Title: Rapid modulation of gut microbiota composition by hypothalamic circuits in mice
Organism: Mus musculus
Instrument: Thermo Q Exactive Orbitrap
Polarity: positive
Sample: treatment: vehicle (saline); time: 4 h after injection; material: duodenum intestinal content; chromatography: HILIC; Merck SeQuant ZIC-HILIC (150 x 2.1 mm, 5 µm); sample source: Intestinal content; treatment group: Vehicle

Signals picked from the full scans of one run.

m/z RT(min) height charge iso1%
189.1597 17.37 2.2e6 1 11
122.0844 17.37 2.2e6 - -
116.0705 17.48 5.5e6 - -
64.0160 17.48 3.1e6 - -
100.0757 17.48 2.4e6 - -
95.0604 17.53 5.2e6 - -
151.0614 17.53 4.2e6 - -
105.0424 17.69 2.3e6 - -
90.0914 17.91 7.7e6 - -
118.0862 18.02 4.8e6 - -
166.0862 18.02 3.3e6 - -
116.0705 18.02 3.1e6 - -
81.0448 18.07 1.3e7 - -
90.0914 18.07 8.6e6 - -
137.0458 18.07 5.8e6 - -
95.0604 18.07 4.8e6 - -
151.0614 18.07 4.6e6 - -
100.0757 18.07 2.6e6 - -
83.0604 18.28 4.7e7 - -
81.0448 18.44 1.2e7 - -
90.0914 18.61 8.2e6 - -
81.0448 18.66 1.3e7 - -
95.0604 18.66 4.5e6 - -
90.0913 18.76 9.0e6 1 4
100.0757 18.76 2.2e6 - -
83.0604 18.87 4.7e7 - -
114.0662 18.98 8.8e7 - -
151.0614 18.98 6.1e6 - -
137.0458 18.98 5.6e6 - -
64.0160 18.98 3.2e6 - -
105.0424 18.98 2.4e6 - -
62.0603 18.98 2.4e6 - -
132.1019 19.09 5.5e7 1 3
118.0862 19.09 2.3e7 1 5
166.0862 19.09 6.3e6 - -
76.0394 19.09 4.9e6 1 3
139.1190 19.09 4.7e6 - -
123.0552 19.09 2.3e6 - -
124.1000 19.09 2.3e6 - -
122.0844 19.09 1.9e6 - -
90.0550 19.19 1.7e7 1 9
116.0705 19.19 5.7e6 1 7
126.1026 19.19 2.6e6 1 5
81.0448 19.41 1.3e7 - -
95.0604 19.46 4.6e6 - -
188.1757 19.46 3.3e6 1 10
90.0913 19.52 8.9e6 - -
100.0757 19.52 2.4e6 - -
83.0604 19.57 4.1e7 - -
90.0914 19.62 7.4e6 - -
81.0448 19.73 1.2e7 - -
112.0870 20.00 2.3e6 1 6
100.0757 20.32 2.1e6 - -
83.0604 20.48 4.5e7 - -
167.0128 20.53 3.4e6 1 5
81.0448 20.64 1.3e7 - -
90.0914 20.64 8.6e6 - -
151.0614 20.64 5.6e6 - -
90.0550 20.64 5.2e6 - -
95.0604 20.64 4.4e6 - -
137.0458 20.64 4.0e6 - -
74.0965 20.64 2.5e6 - -
83.0604 20.69 4.3e7 - -
137.0458 20.80 4.0e6 - -
90.0914 21.23 8.5e6 - -
137.0458 21.23 4.0e6 - -
83.0604 21.34 4.2e7 - -
132.1019 21.34 5.6e6 - -
151.0614 21.39 4.8e6 - -
81.0448 21.55 1.3e7 - -
95.0604 21.55 4.4e6 - -
83.0604 22.20 4.3e7 - -
95.0604 22.20 4.3e6 - -
132.1019 22.52 5.5e6 - -
151.0614 22.52 5.5e6 - -
90.0550 22.52 4.0e6 - -
137.0458 22.52 3.6e6 - -
151.0614 22.84 5.7e6 - -
90.0550 22.84 4.0e6 - -
90.0914 22.89 8.5e6 - -
90.0550 23.00 3.6e6 - -
81.0448 23.21 1.3e7 - -
151.0614 23.21 5.2e6 - -
95.0604 23.21 4.4e6 - -
100.0757 23.21 2.3e6 - -
90.0550 23.59 3.8e6 - -
137.0458 23.59 3.3e6 - -
90.0914 23.75 7.5e6 - -
83.0604 23.86 4.4e7 - -
151.0614 23.86 5.7e6 - -
95.0604 23.86 4.4e6 - -
74.0965 23.86 2.3e6 - -
137.0458 24.07 3.0e6 - -
151.0614 24.29 5.1e6 - -
81.0448 24.55 1.4e7 - -
90.0914 24.55 7.8e6 - -
151.0614 24.55 5.6e6 - -
95.0604 24.55 5.0e6 - -
118.0862 24.55 3.3e6 - -
137.0458 24.55 3.1e6 - -
100.0757 24.55 2.2e6 - -
83.0604 24.71 4.9e7 - -
95.0603 24.77 5.0e6 - -
81.0448 24.93 1.4e7 - -
90.0913 24.98 8.3e6 - -
90.0550 24.98 3.9e6 - -
64.0160 25.14 2.4e6 - -
83.0604 25.20 4.8e7 - -
105.0423 25.20 2.4e6 - -
90.0914 25.52 6.2e6 - -
105.0423 25.73 2.3e6 - -
95.0604 25.78 5.9e6 - -
151.0614 25.78 5.1e6 - -
137.0458 25.78 3.0e6 - -
90.0550 25.84 3.6e6 - -
100.0757 25.84 2.5e6 - -
83.0604 25.94 5.4e7 - -
90.0914 25.94 7.3e6 - -
95.0604 25.94 6.3e6 - -
137.0458 25.94 3.1e6 - -
64.0160 25.94 2.5e6 - -
81.0448 26.00 1.6e7 - -
132.1019 26.00 5.1e6 - -
90.0550 26.00 4.0e6 - -
100.0756 26.00 2.7e6 - -
81.0448 26.26 1.7e7 - -
95.0604 26.26 6.8e6 - -
151.0614 26.26 5.6e6 - -
118.0862 26.26 3.4e6 - -
105.0423 26.37 2.4e6 - -
81.0448 26.64 1.8e7 - -
83.0604 26.69 6.1e7 1 5
95.0604 26.69 7.3e6 - -
151.0614 26.69 5.7e6 - -
90.0550 26.85 4.1e6 - -
83.0603 27.07 6.3e7 - -
90.0549 27.12 4.3e6 - -
105.0423 27.12 2.2e6 1 5
81.0448 27.18 1.9e7 1 5
90.0913 27.18 7.4e6 - -
151.0614 27.18 5.8e6 - -
132.1019 27.18 5.3e6 - -
137.0458 27.18 3.3e6 - -
90.0550 27.44 4.2e6 - -
83.0604 27.50 6.9e7 - -
83.0604 27.71 6.6e7 - -
90.0913 27.87 6.2e6 - -
81.0448 27.98 1.9e7 - -
83.0603 28.03 7.8e7 - -
83.0604 28.08 8.3e7 - -
81.0449 28.08 1.6e7 - -
90.0550 28.08 5.0e6 - -
95.0604 28.40 8.5e6 1 6
132.1019 28.40 6.2e6 - -
100.0757 28.40 3.1e6 1 5
83.0604 28.46 9.9e7 - -
81.0449 28.46 1.9e7 1 5
118.0862 28.46 3.6e6 - -
137.0458 28.46 3.3e6 - -
84.0807 28.67 3.0e6 - -
90.0914 28.72 5.8e6 - -
83.0604 28.83 9.0e7 - -
95.0604 28.83 8.0e6 - -
151.0615 28.88 5.1e6 - -
95.0604 28.94 8.3e6 - -
83.0604 29.04 9.6e7 1 6
95.0604 29.10 7.6e6 - -
151.0615 29.10 5.1e6 - -
81.0449 29.15 1.7e7 - -
90.0915 29.15 5.3e6 - -
84.0808 29.15 4.2e6 - -
137.0459 29.15 3.1e6 - -
81.0449 29.31 1.8e7 - -
83.0604 29.36 1.2e8 - -
151.0615 29.47 4.3e6 - -
81.0449 29.63 1.6e7 - -
118.0863 29.63 3.2e6 - -
83.0604 29.95 8.1e7 - -
81.0449 30.00 1.7e7 1 5
95.0604 30.00 7.9e6 - -
132.1019 30.00 6.1e6 - -
90.0914 30.00 4.7e6 - -
151.0615 30.00 4.2e6 - -
116.0706 30.00 2.4e6 - -
83.0604 30.22 6.0e7 - -
90.0550 30.22 4.8e6 - -
81.0449 30.38 1.6e7 - -
90.0914 30.38 4.6e6 - -
81.0449 30.49 1.6e7 - -
90.0550 30.49 4.5e6 - -
90.0914 30.54 4.4e6 - -
84.0638 30.81 2.4e6 - -
90.0549 31.13 4.6e6 - -
81.0448 31.24 1.6e7 1 5
81.0448 31.35 1.6e7 1 5
151.0614 31.40 3.8e6 - -
90.0550 31.56 4.6e6 - -
116.0706 31.56 2.2e6 - -
144.9821 31.62 2.5e6 - -
90.0914 32.48 4.1e6 - -
151.0614 32.53 3.6e6 - -
84.0638 32.64 2.3e6 - -
81.0448 32.74 1.6e7 - -
